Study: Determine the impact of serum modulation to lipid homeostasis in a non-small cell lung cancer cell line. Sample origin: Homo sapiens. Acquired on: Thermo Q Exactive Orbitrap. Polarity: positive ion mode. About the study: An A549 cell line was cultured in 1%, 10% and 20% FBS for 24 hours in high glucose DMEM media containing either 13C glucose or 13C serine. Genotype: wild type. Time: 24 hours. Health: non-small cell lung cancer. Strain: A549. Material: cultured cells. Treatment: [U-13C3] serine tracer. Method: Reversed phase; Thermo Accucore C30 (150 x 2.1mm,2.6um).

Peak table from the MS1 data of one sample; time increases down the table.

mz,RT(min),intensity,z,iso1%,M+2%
662.511,16.97,1.6e5,-,-,-
631.495,16.97,9.8e4,-,-,-
818.568,16.98,2.0e5,1,51,20
874.273,16.98,1.0e5,-,-,-
504.107,16.98,9.2e4,-,-,-
519.138,16.99,2.2e5,-,-,-
891.301,16.99,1.8e5,1,38,-
610.576,16.99,1.2e5,1,45,-
719.569,17.01,1.5e5,-,-,-
575.501,17.01,1.1e5,-,-,-
663.514,17.01,8.5e4,-,-,-
503.107,17.02,2.7e5,-,-,-
715.508,17.02,1.2e5,1,59,-
411.093,17.02,8.3e4,-,-,-
415.036,17.04,8.1e4,-,-,-
764.543,17.05,1.0e5,-,-,-
748.584,17.05,7.9e4,-,-,-
721.546,17.06,1.1e5,-,-,-
520.138,17.06,7.8e4,-,-,-
720.496,17.07,9.8e4,-,-,-
513.536,17.08,1.6e5,1,39,-
692.593,17.08,1.3e5,-,-,-
736.585,17.08,1.3e5,-,-,-
737.506,17.08,1.1e5,-,-,-
675.589,17.09,3.8e5,1,41,-
1026.318,17.11,1.6e5,1,95,77
541.290,17.11,8.0e4,-,-,-
840.574,17.11,2.5e5,1,57,-
798.278,17.11,1.3e5,-,-,-
519.513,17.11,1.1e5,-,-,-
776.296,17.11,1.0e5,-,-,-
768.553,17.12,3.8e5,-,-,-
845.529,17.13,8.4e4,-,-,-
769.556,17.15,1.9e5,1,30,-
708.553,17.16,3.9e5,1,40,-
818.278,17.16,3.7e5,1,72,56
882.600,17.16,1.9e5,1,60,31
686.508,17.16,1.2e5,-,-,-
708.495,17.16,8.2e4,-,-,-
830.551,17.17,3.1e5,1,47,-
521.529,17.17,3.0e5,1,40,-
624.417,17.17,2.0e5,1,53,-
766.559,17.17,1.4e5,1,46,-
763.522,17.17,9.2e4,-,-,-
1215.745,17.17,8.6e4,1,68,-
538.555,17.18,4.2e5,1,34,-
652.448,17.18,1.8e5,1,40,-
566.587,17.18,1.2e5,1,42,-
607.391,17.19,3.8e5,1,39,-
688.527,17.19,2.4e5,-,-,-
760.488,17.19,1.7e5,1,42,71
591.571,17.19,9.3e4,-,-,-
638.269,17.19,7.7e4,-,-,-
608.597,17.20,1.9e5,1,41,-
597.486,17.21,9.9e4,-,-,-
689.531,17.22,1.1e5,-,-,-
734.569,17.23,5.7e5,1,41,-
466.534,17.23,5.5e5,1,37,-
568.565,17.23,2.5e5,1,39,-
708.511,17.23,1.8e5,-,-,-
551.539,17.23,1.2e5,-,-,-
573.521,17.24,1.4e5,1,42,-
596.598,17.24,1.1e5,1,47,-
845.588,17.24,7.7e4,-,-,-
786.503,17.25,2.8e5,-,-,-
638.607,17.25,1.2e5,-,-,-
646.481,17.25,9.2e4,-,-,-
788.510,17.26,1.6e5,-,-,-
902.574,17.26,1.2e5,1,52,-
808.486,17.26,1.0e5,1,63,-
797.529,17.27,8.4e4,-,-,-
591.225,17.27,7.7e4,-,-,-
339.289,17.28,1.4e5,-,-,-
623.503,17.28,1.3e5,1,44,-
787.506,17.28,1.2e5,-,-,-
792.574,17.29,2.9e5,1,55,-
655.605,17.29,1.2e5,-,-,-
249.133,17.29,1.1e5,-,-,-
696.495,17.30,3.3e5,1,41,-
261.087,17.30,2.9e5,-,-,-
521.503,17.30,1.3e5,-,-,-
709.514,17.30,9.0e4,-,-,-
542.390,17.31,8.5e4,-,-,-
691.573,17.32,1.9e5,1,54,-
702.506,17.32,1.5e5,-,-,-
540.503,17.32,1.2e5,-,-,-
746.515,17.32,9.0e4,-,-,-
491.373,17.32,8.1e4,-,-,-
834.218,17.33,4.5e5,1,83,-
480.157,17.33,2.2e5,-,-,-
768.493,17.33,1.2e5,-,-,-
862.624,17.33,7.9e4,-,-,-
737.588,17.33,7.8e4,-,-,-
424.363,17.33,7.7e4,-,-,-
692.617,17.34,4.2e5,1,49,-
795.571,17.34,3.6e5,-,-,-
712.524,17.34,1.6e5,-,-,-
693.581,17.34,1.1e5,-,-,-
342.107,17.35,1.1e5,-,-,-
520.394,17.35,9.6e4,-,-,-
360.362,17.35,8.4e4,-,-,-
736.584,17.36,1.7e5,-,-,-
750.563,17.36,1.6e5,-,-,-
484.347,17.36,1.1e5,-,-,-
254.161,17.36,9.7e4,-,-,-
600.467,17.36,9.6e4,-,-,-
680.617,17.36,8.4e4,-,-,-
783.513,17.37,4.6e5,1,48,27
726.055,17.37,4.3e5,1,55,-
810.532,17.37,2.2e5,1,35,-
777.555,17.37,1.5e5,-,-,-
712.337,17.37,1.5e5,-,-,-
666.482,17.37,1.4e5,-,-,-
494.475,17.37,1.4e5,-,-,-
767.577,17.37,1.3e5,-,-,-
860.653,17.37,1.3e5,-,-,-
604.347,17.37,8.9e4,-,-,-
776.578,17.38,6.0e5,1,55,-
793.541,17.38,5.8e5,1,51,34
741.558,17.38,1.8e5,-,-,-
1129.338,17.38,1.7e5,-,-,-
1009.826,17.38,1.6e5,1,87,-
763.412,17.38,1.2e5,-,-,-
552.272,17.38,1.2e5,-,-,-
1002.286,17.38,1.1e5,-,-,-
443.340,17.38,1.1e5,-,-,-
776.556,17.38,1.1e5,-,-,-
1076.838,17.39,3.4e5,2,118,-
1107.322,17.39,2.2e5,-,-,-
805.554,17.39,2.1e5,-,-,-
766.059,17.39,1.7e5,-,-,-
837.216,17.39,1.4e5,-,-,-
888.441,17.39,1.1e5,-,-,-
981.794,17.39,1.1e5,-,-,-
394.196,17.39,9.6e4,-,-,-
622.480,17.39,9.6e4,-,-,-
717.047,17.40,4.3e5,-,-,-
844.522,17.40,3.8e5,1,45,-
714.561,17.40,3.1e5,2,94,-
1065.847,17.40,2.3e5,2,107,-
1068.834,17.40,2.0e5,-,-,-
753.542,17.40,1.7e5,-,-,-
512.378,17.40,1.2e5,-,-,-
285.184,17.40,1.1e5,-,-,-
530.310,17.40,1.1e5,-,-,-
276.950,17.40,9.8e4,-,-,-
742.532,17.40,6.3e5,-,-,-
1078.317,17.40,3.1e5,2,183,-
790.588,17.40,2.5e5,1,53,-
859.649,17.40,2.2e5,-,-,-
685.563,17.40,2.2e5,-,-,-
767.064,17.40,1.7e5,-,-,-
777.052,17.40,1.4e5,-,-,-
1118.346,17.40,1.3e5,-,-,-
333.299,17.40,1.3e5,-,-,-
702.542,17.40,1.2e5,-,-,-
556.296,17.40,1.0e5,-,-,-
762.599,17.40,8.8e4,-,-,-
465.216,17.40,8.2e4,-,-,-
1067.327,17.41,2.3e5,2,173,-
1079.798,17.41,2.3e5,-,-,-
941.671,17.41,1.7e5,-,-,-
1119.327,17.41,1.4e5,1,99,-
512.415,17.41,1.2e5,-,-,-
542.388,17.41,1.0e5,-,-,-
1108.802,17.41,9.2e4,-,-,-
716.545,17.42,3.6e5,-,-,-
862.611,17.42,2.3e5,-,-,-
774.252,17.42,2.2e5,1,55,-
823.586,17.42,1.6e5,-,-,-
281.050,17.42,1.5e5,-,-,-
669.444,17.42,1.5e5,-,-,-
528.373,17.42,1.4e5,-,-,-
369.427,17.42,1.3e5,-,-,-
343.295,17.42,1.2e5,-,-,-
1071.295,17.42,1.0e5,-,-,-
1069.309,17.43,3.1e5,-,-,-
944.635,17.43,2.4e5,1,44,-
1069.812,17.43,1.6e5,-,-,-
870.537,17.43,1.5e5,-,-,-
510.487,17.43,1.3e5,-,-,-
779.036,17.43,1.0e5,-,-,-
796.505,17.44,5.2e5,-,-,-
1080.302,17.44,3.2e5,2,98,-
787.524,17.44,1.5e5,-,-,-
832.239,17.44,1.4e5,-,-,-
1092.329,17.44,1.2e5,-,-,-
679.545,17.44,1.1e5,-,-,-
848.512,17.44,1.0e5,-,-,-
717.527,17.45,5.2e5,2,88,-
786.476,17.45,3.0e5,-,-,-
1070.791,17.45,2.2e5,-,-,-
863.616,17.45,1.7e5,-,-,-
454.337,17.45,1.6e5,-,-,-
1130.315,17.45,1.5e5,-,-,-
666.637,17.45,1.3e5,-,-,-
704.211,17.45,1.2e5,-,-,-
695.630,17.45,9.4e4,-,-,-
654.601,17.46,4.6e5,1,44,-
729.020,17.46,4.4e5,-,-,-
